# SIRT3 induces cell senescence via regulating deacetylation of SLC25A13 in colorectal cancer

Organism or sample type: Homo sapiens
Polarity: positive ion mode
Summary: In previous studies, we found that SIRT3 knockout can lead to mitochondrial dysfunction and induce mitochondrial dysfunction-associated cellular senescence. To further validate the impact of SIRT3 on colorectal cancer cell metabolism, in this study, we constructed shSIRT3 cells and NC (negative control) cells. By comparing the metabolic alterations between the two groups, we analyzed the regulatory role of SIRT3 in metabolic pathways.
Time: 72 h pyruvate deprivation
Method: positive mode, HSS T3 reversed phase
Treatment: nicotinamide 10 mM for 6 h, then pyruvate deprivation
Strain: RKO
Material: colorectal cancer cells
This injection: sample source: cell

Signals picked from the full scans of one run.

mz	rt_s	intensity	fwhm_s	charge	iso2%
132.0721	108	4.3e5	10	-	-
178.9919	109	1.4e6	7	-	-
283.1248	109	1.2e6	12	-	-
263.1449	109	1.0e6	10	-	-
112.0391	109	7.0e5	34	-	-
192.9744	109	5.9e5	16	-	-
222.0961	109	4.8e5	20	-	-
200.9736	109	4.2e5	9	-	-
160.0597	109	4.0e5	16	-	-
298.9500	109	3.7e5	7	-	-
157.0101	110	1.7e6	6	-	-
167.0808	110	7.8e5	11	-	-
99.0554	110	4.4e5	78	-	-
310.1117	111	8.9e5	24	-	-
346.0391	111	8.1e5	7	-	-
369.2477	111	4.0e5	10	-	-
190.0117	111	3.7e6	47	1	-
335.0622	111	2.8e6	6	1	-
254.9740	111	1.8e6	13	-	-
362.9833	111	1.5e6	18	-	-
324.0575	111	1.5e6	8	-	-
384.9651	111	5.4e5	21	-	-
306.1279	111	4.2e5	7	-	-
357.0436	111	3.4e5	3	-	-
143.0333	112	2.8e6	36	-	-
124.0389	112	1.8e6	17	-	-
100.0757	112	1.7e6	50	-	-
271.2253	112	3.9e5	30	-	-
234.9966	112	3.9e5	9	-	-
118.0815	113	6.0e5	8	-	-
243.0253	113	3.3e5	24	-	-
249.1069	114	1.0e6	6	-	-
341.0017	114	9.8e5	25	-	-
109.0283	114	7.9e5	39	-	-
135.0023	115	3.0e6	15	-	-
186.9994	115	1.1e6	25	-	-
322.9911	115	9.3e5	21	-	-
140.9941	115	4.2e5	29	-	-
332.9728	115	3.6e5	17	-	-
305.2458	115	3.3e5	31	-	-
170.0416	116	3.6e6	9	1	-
102.0914	116	3.5e6	68	-	-
129.0542	116	1.2e6	46	-	-
88.0395	116	7.7e5	127	-	-
113.0595	116	7.7e5	25	-	-
269.1344	116	6.2e5	5	-	-
125.0705	116	4.5e5	85	-	-
196.0996	116	4.5e5	4	-	-
229.1171	116	3.3e5	8	-	-
255.0963	117	3.2e6	6	1	-
210.0162	117	9.7e5	11	-	-
119.0830	117	5.6e5	6	-	-
245.1120	117	5.0e5	5	-	-
281.2461	117	5.0e5	37	-	-
125.0957	117	4.5e5	24	-	-
208.0629	117	3.4e5	16	-	-
188.0343	118	3.6e6	12	-	-
150.0380	118	9.6e5	33	-	-
279.1108	118	5.7e5	10	-	-
652.0493	118	5.1e5	16	-	-
136.0612	118	3.4e6	16	-	-
413.0854	118	5.0e5	17	-	-
151.0746	118	3.7e5	32	-	-
153.0903	118	3.2e5	32	-	-
143.0333	119	2.9e6	9	1	-
162.0754	119	2.2e6	9	-	-
194.0214	119	1.0e6	12	-	-
123.0437	119	8.6e5	63	-	-
128.0419	119	8.0e5	387	-	-
113.0594	119	6.8e5	3	-	-
80.0249	119	6.4e5	8	-	-
127.0749	119	4.7e5	44	-	-
143.0696	119	4.2e5	47	-	-
80.0209	119	3.7e5	5	-	-
101.0032	120	3.4e6	8	-	-
153.0593	120	2.9e6	5	-	-
194.0474	120	4.4e5	7	-	-
191.0476	121	1.2e6	6	-	-
160.1325	123	2.3e6	7	-	-
141.0652	123	1.6e6	7	-	-
113.0208	123	1.5e6	12	-	-
293.1328	123	5.9e5	13	-	-
331.9572	123	4.0e5	16	-	-
246.1072	123	3.2e5	5	-	-
101.0961	124	4.4e6	31	-	-
87.0807	124	2.4e6	66	-	-
130.0858	124	2.4e6	92	-	-
217.0673	124	2.2e6	7	-	-
148.0962	124	7.0e5	15	-	-
119.0853	124	5.4e5	18	-	-
103.1117	124	3.5e5	10	-	-
81.0450	124	3.4e5	34	-	-
167.0920	124	3.0e6	6	-	-
330.0930	124	4.8e5	10	-	-
274.0905	124	3.8e5	27	-	-
85.0287	125	3.4e6	34	-	-
103.0390	125	3.2e6	83	-	-
137.1319	125	2.7e6	38	-	-
190.9627	125	9.5e5	10	-	-
174.9905	125	8.4e5	13	-	-
205.9862	125	6.3e5	10	-	-
130.0970	125	5.7e5	3	-	-
106.0500	125	5.7e5	7	-	-
428.0344	125	4.6e5	7	-	-
81.0702	126	5.3e6	13	1	-
167.1171	126	3.9e6	6	1	-
108.0443	126	1.2e6	43	-	-
149.0455	126	1.0e6	32	-	-
113.0595	126	8.2e5	11	-	-
339.0828	126	6.9e5	21	-	-
137.0591	126	6.2e5	31	-	-
206.0650	126	5.0e5	24	-	-
161.9603	126	5.0e5	10	-	-
160.0596	126	4.9e5	7	-	-
388.1076	126	4.1e5	8	-	-
256.2622	126	3.6e5	19	-	-
197.0912	126	3.5e5	17	-	-
257.2461	126	3.2e5	19	-	-
146.0917	127	3.5e6	4	-	-
233.9809	127	3.1e6	12	-	-
99.0441	127	2.7e6	78	-	-
211.1071	127	1.4e6	5	-	-
115.0500	127	1.3e6	40	-	-
201.0513	127	1.3e6	8	-	-
223.0331	127	1.1e6	11	-	-
172.0596	127	9.0e5	22	-	-
91.0575	127	9.0e5	102	-	-
193.0011	127	7.5e5	11	-	-
164.0909	127	7.3e5	4	-	-
192.0858	127	7.2e5	10	-	-
152.0697	127	7.0e5	34	-	-
154.0493	127	4.4e5	32	-	-
109.0759	127	4.3e5	16	-	-
293.9957	127	4.1e5	13	-	-
126.0910	127	3.6e5	37	-	-
155.0276	127	3.5e5	7	-	-
164.0334	127	3.4e5	11	-	-
287.1096	128	2.2e6	4	-	-
150.0507	128	1.3e6	19	-	-
346.0074	128	1.1e6	9	-	-
90.0915	128	9.9e5	86	-	-
279.9861	128	7.7e5	11	-	-
154.0856	128	5.7e5	100	-	-
192.0098	128	4.0e5	37	-	-
230.9813	128	3.8e5	21	-	-
186.0865	129	4.1e6	5	1	-
112.0503	129	3.8e6	5	-	-
148.0599	129	1.3e6	11	-	-
341.0603	129	1.1e6	17	-	-
251.9913	129	8.9e5	11	-	-
168.0482	129	8.8e5	37	-	-
133.0258	129	4.7e5	5	-	-
353.9527	129	3.4e5	10	-	-
189.1225	130	3.2e6	6	-	-
152.0612	130	2.6e6	11	-	-
87.0443	130	2.0e6	394	-	-
114.0313	130	7.9e5	8	-	-
81.0338	130	7.7e5	33	-	-
234.0960	130	7.6e5	10	-	-
175.0350	130	7.1e5	9	-	-
151.9760	130	6.7e5	13	-	-
142.0857	130	5.1e5	95	-	-
184.0457	130	4.4e5	10	-	-
152.0492	131	3.3e6	6	-	-
152.0623	131	3.2e6	8	-	-
152.0476	131	1.6e6	9	-	-
207.9655	131	1.2e6	20	-	-
301.9816	131	1.1e6	10	-	-
151.9947	131	1.1e6	6	-	-
304.1011	131	7.3e5	6	-	-
152.0432	131	6.1e5	5	-	-
179.9707	131	5.5e5	16	-	-
152.0662	131	4.9e5	9	-	-
151.0958	131	4.8e5	54	-	-
326.0823	131	3.5e5	10	-	-
153.0400	131	4.3e6	10	1	-
135.0296	131	2.8e6	9	-	-
317.1010	131	1.8e6	11	-	-
110.0347	131	1.4e6	9	-	-
128.0449	131	9.4e5	10	-	-
196.0197	131	7.1e5	13	-	-
141.0903	131	5.2e5	7	-	-
759.1338	131	4.9e5	6	-	-
142.0491	131	4.2e5	3	-	-
454.1532	131	3.8e5	5	-	-
157.1216	131	3.7e5	82	-	-
156.1012	131	3.5e5	65	-	-
96.8419	132	7.9e5	4	-	-
498.0722	132	6.1e5	8	-	-
150.1163	132	5.9e5	5	-	-
96.8408	132	4.7e5	5	-	-
395.1401	133	3.9e6	8	1	-
151.0546	133	1.2e6	13	-	-
111.0439	133	1.0e6	390	-	-
153.0568	133	6.7e5	12	-	-
173.0430	133	4.2e5	7	-	-
299.0907	133	3.5e5	4	-	-
244.0916	134	4.1e6	9	1	-
476.0901	134	1.4e6	8	1	-
150.0659	134	1.1e6	12	-	-
417.1221	134	7.1e5	6	-	-
151.9963	134	6.8e5	10	-	-
105.0004	134	5.1e5	9	-	-
149.0261	135	1.6e6	40	-	-
134.0308	135	7.0e5	7	-	-
266.0734	135	6.6e5	6	-	-
215.0151	135	4.7e5	11	-	-
214.9966	135	3.9e5	8	-	-
81.0702	136	4.8e6	5	-	-
85.0287	136	3.6e6	28	-	-
104.1070	136	3.4e6	18	-	-
87.0265	136	3.1e6	12	-	-
151.0573	136	2.6e6	11	-	-
137.0704	136	1.2e6	27	-	-
109.0283	136	7.8e5	347	-	-
105.0368	136	5.7e5	7	-	-
230.9688	136	4.2e5	8	-	-
90.0373	136	3.9e5	3	-	-
490.0518	136	3.8e5	3	-	-
96.0081	137	2.1e6	11	-	-
474.0920	137	2.0e6	5	-	-
114.0314	137	1.0e6	9	-	-
229.9610	137	6.1e5	11	-	-
212.9583	137	6.1e5	10	-	-
158.1168	137	4.7e5	23	-	-
295.9824	137	4.6e5	5	-	-
757.1352	137	4.6e5	4	-	-
115.0210	137	3.9e5	7	-	-
171.0757	137	3.3e5	23	-	-
217.1285	137	3.2e5	5	-	-
175.1070	137	3.2e5	12	-	-
167.0558	137	1.0e6	37	-	-
95.0241	137	8.9e5	8	-	-
362.0650	137	4.9e5	9	-	-
170.0239	137	4.3e5	11	-	-
257.9556	137	3.7e5	9	-	-
129.0906	137	3.2e5	35	-	-
126.0546	138	2.3e6	69	-	-
155.0809	138	8.8e5	27	-	-
140.0700	138	7.7e5	95	-	-
166.0856	138	4.5e5	25	-	-
254.9740	138	4.1e5	6	-	-
189.0862	138	3.4e5	6	-	-
113.0232	139	9.2e5	37	-	-
225.1303	139	5.9e5	20	-	-
348.1383	139	5.0e5	5	-	-
168.0760	139	4.8e5	30	-	-
211.0677	139	4.0e5	4	-	-
172.9764	139	3.2e5	19	-	-
347.0233	140	3.0e6	9	1	-
269.0730	140	1.9e6	5	-	-
97.0285	140	1.7e6	68	-	-
247.0913	140	1.7e6	6	-	-
290.1331	140	1.2e6	17	-	-
117.0544	140	9.5e5	100	-	-
369.0051	140	4.5e5	7	-	-
202.0701	140	4.0e5	7	-	-
88.0759	141	2.0e6	66	-	-
170.0415	141	6.5e5	11	-	-
418.1059	141	4.2e5	12	-	-
115.0500	142	1.6e6	35	-	-
280.1377	142	7.5e5	12	-	-
186.9993	142	3.8e5	14	-	-
283.0312	142	3.7e5	7	-	-
124.0390	143	2.4e6	16	-	-
148.0598	143	1.4e6	12	-	-
179.0443	143	6.6e5	7	-	-
232.1169	143	5.6e5	13	-	-
373.1033	143	4.7e5	16	2	-
106.0499	143	4.0e5	19	-	-
209.0547	144	2.2e6	9	-	-
250.1273	144	1.8e6	15	-	-
174.0130	144	3.3e5	9	-	-
155.0444	145	1.3e6	8	-	-
428.0346	145	8.8e5	21	-	-
113.0595	145	8.0e5	20	-	-
242.6408	145	6.3e5	13	2	-
228.0830	145	3.8e5	19	-	-
206.1014	145	4.4e6	20	1	-
207.9655	145	7.8e5	15	-	-
229.9736	145	3.3e5	11	-	-
188.0909	145	3.2e5	21	-	-
143.0333	146	3.1e6	29	-	-
86.0603	146	2.5e6	108	-	-
129.0542	146	1.1e6	17	-	-
138.0544	146	1.1e6	13	-	-
615.1511	146	8.5e5	7	-	-
122.0597	146	7.6e5	407	-	-
192.0858	146	4.4e5	37	-	-
318.9968	146	3.4e5	9	-	-
139.0496	147	1.6e6	7	-	-
124.0753	147	4.0e5	88	-	-
176.0909	147	3.6e5	18	-	-
113.0231	148	9.0e5	12	-	-
90.9479	149	2.0e6	39	-	-
97.0761	149	7.8e5	9	-	-
135.0023	149	4.3e5	16	-	-
81.0702	151	4.8e6	14	-	-
310.0756	151	1.3e6	7	-	-
361.1811	151	7.4e5	7	-	-
134.0443	151	3.6e5	17	-	-
124.0520	152	1.8e6	4	-	-
330.0713	152	1.1e6	9	-	-
233.0756	152	7.3e5	9	-	-
174.1117	152	5.2e5	20	-	-
255.0574	153	4.6e5	12	-	-
128.1066	154	8.2e5	87	-	-
153.0903	154	3.2e5	25	-	-
123.0504	154	2.4e6	9	-	-
123.1002	154	7.4e5	9	-	-
288.0936	154	6.7e5	5	-	-
172.0960	154	6.3e5	51	-	-
90.5260	154	4.8e5	32	-	-
362.0838	154	4.4e5	5	-	-
79.0182	154	4.2e5	16	-	-
81.0450	154	3.6e5	29	-	-
263.1225	154	3.4e5	15	-	-
286.0953	154	3.3e5	8	-	-
129.0542	155	1.1e6	8	-	-
221.0580	155	1.1e6	6	-	-
441.1085	155	5.9e5	5	-	-
302.0902	155	3.4e5	14	-	-
110.0599	156	2.1e6	109	-	-
80.0498	157	4.3e6	11	1	-
96.0445	157	2.5e6	13	-	-
90.9478	157	2.2e6	4	-	-
79.0418	157	8.1e5	7	-	-
160.0961	157	5.3e5	62	-	-
178.0855	157	4.9e5	16	-	-
137.0391	158	1.4e6	5	-	-
88.0759	159	2.0e6	4	-	-
406.1434	159	5.8e5	6	-	-
223.9873	159	3.3e5	25	-	-
138.0423	160	4.3e6	7	-	-
185.0913	160	1.9e6	17	1	-
137.0394	160	1.8e6	8	-	-
370.0504	160	4.2e5	22	-	-
181.0088	160	3.2e5	12	-	-
82.0654	161	1.0e6	43	-	-
146.0523	161	7.2e5	86	-	-
130.9661	161	5.4e5	42	-	-
126.0910	161	3.3e5	24	-	-
211.2047	162	3.7e5	4	-	-
85.0844	162	1.9e6	10	-	-
137.0961	162	6.9e5	17	-	-
126.0545	163	1.8e6	4	-	-
137.0397	164	2.3e6	9	-	-
129.0541	164	1.2e6	38	-	-
293.1327	164	6.4e5	9	-	-
364.1344	164	4.4e5	5	-	-
256.2339	164	3.4e5	9	-	-
337.0777	165	5.3e5	29	-	-
127.0749	165	4.1e5	46	-	-
160.0241	165	3.5e5	7	-	-
88.0759	166	1.9e6	11	-	-
182.1028	166	1.2e6	33	-	-
131.9739	166	5.4e5	29	-	-
218.1126	166	4.0e5	14	-	-
102.0913	167	3.8e6	9	1	-
99.0441	167	2.2e6	9	-	-
108.0443	167	1.4e6	50	-	-
230.1125	167	4.8e5	12	-	-
181.9500	167	4.5e5	38	-	-
81.0702	168	5.2e6	17	-	-
102.0549	168	3.5e6	11	-	-
190.1065	168	3.3e5	36	-	-
174.0753	169	2.4e6	51	-	-
99.5312	169	3.5e5	31	-	-
137.0702	170	5.3e5	5	-	-
79.0182	170	4.1e5	13	-	-
118.0860	171	4.7e6	12	-	-
113.0595	172	7.4e5	9	-	-
85.0844	173	1.9e6	4	-	-
137.0702	173	5.9e5	7	-	-
148.0963	173	5.8e5	20	-	-
265.2512	173	3.3e5	16	-	-
94.0652	174	4.0e5	13	-	-
139.0858	174	3.4e5	5	-	-
299.2566	174	3.3e5	37	-	-
320.0893	175	6.4e5	21	-	-
200.0908	175	3.7e5	10	-	-
164.0333	175	3.7e5	7	-	-
101.0961	176	4.4e6	57	-	-
97.0284	176	1.5e6	32	-	-
158.1533	177	1.3e6	11	-	-
142.0493	177	5.0e5	72	-	-
137.0395	178	4.7e6	9	-	-
171.0060	178	4.4e5	29	-	-
328.1042	178	3.9e5	8	-	-
119.0350	178	2.4e6	15	-	-
146.0917	178	3.9e5	6	-	-
102.0549	180	3.1e6	5	-	-
90.0551	180	2.2e6	8	-	-
110.0347	180	1.9e6	13	-	-
208.0628	180	8.0e5	14	-	-
138.0290	180	4.0e5	12	-	-
175.0009	181	2.7e6	33	-	-
199.1068	181	8.9e5	15	-	-
360.1144	181	5.4e5	10	-	-
246.9761	181	5.2e5	12	-	-
